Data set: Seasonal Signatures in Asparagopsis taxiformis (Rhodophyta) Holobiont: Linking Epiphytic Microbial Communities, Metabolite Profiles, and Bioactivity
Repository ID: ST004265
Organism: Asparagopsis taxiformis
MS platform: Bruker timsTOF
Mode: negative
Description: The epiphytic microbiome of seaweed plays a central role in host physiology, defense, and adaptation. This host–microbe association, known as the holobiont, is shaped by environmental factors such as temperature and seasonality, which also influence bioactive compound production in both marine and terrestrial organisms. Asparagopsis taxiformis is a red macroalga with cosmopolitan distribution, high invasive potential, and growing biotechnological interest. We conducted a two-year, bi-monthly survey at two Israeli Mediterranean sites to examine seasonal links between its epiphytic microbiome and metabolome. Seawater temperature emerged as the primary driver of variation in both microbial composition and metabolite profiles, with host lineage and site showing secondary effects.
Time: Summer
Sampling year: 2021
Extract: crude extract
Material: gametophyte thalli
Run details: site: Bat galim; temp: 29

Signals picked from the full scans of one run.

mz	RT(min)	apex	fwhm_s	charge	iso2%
269.2128	6.49	2.5e3	13	-	-
294.7626	6.49	2.1e3	34	-	-
776.3183	6.49	1.9e3	12	-	-
656.4858	6.51	5.2e3	23	-	-
654.4889	6.51	4.2e3	24	-	-
658.4834	6.51	4.0e3	23	-	-
656.5226	6.51	3.9e3	4	-	-
442.6581	6.51	3.2e3	23	-	-
658.5207	6.51	2.7e3	4	-	-
780.3134	6.51	1.8e3	16	-	-
722.3968	6.53	3.3e3	7	-	-
222.8176	6.53	3.2e3	21	-	-
720.3980	6.53	2.7e3	7	-	-
778.3163	6.53	2.2e3	17	-	-
188.9054	6.53	1.9e3	4	-	-
652.4944	6.53	1.8e3	15	-	-
224.8152	6.53	1.4e3	19	-	-
144.9650	6.53	1.2e3	19	-	-
380.7143	6.55	4.8e3	5	-	-
724.3943	6.55	2.9e3	5	-	-
608.4992	6.55	2.6e3	23	-	-
660.4818	6.55	1.7e3	13	-	-
220.8198	6.56	1.8e3	17	-	-
286.7320	6.56	1.6e3	7	-	-
680.4041	6.56	1.3e3	7	-	-
527.2536	6.58	2.6e3	9	-	-
284.7342	6.58	1.8e3	9	-	-
268.8058	6.58	1.8e3	15	-	-
266.8079	6.60	3.2e3	20	-	-
256.1253	6.60	2.5e3	6	-	-
669.3162	6.60	1.8e3	5	-	-
384.6902	6.62	4.6e3	6	-	-
388.6870	6.62	4.4e3	6	-	-
448.7081	6.62	4.2e3	6	-	-
444.7125	6.62	3.5e3	7	-	-
292.7643	6.62	2.0e3	40	-	-
264.8097	6.62	1.8e3	20	-	-
267.1969	6.64	2.5e3	10	-	-
145.0507	6.67	4.8e3	6	-	-
425.1582	6.67	4.6e3	6	-	-
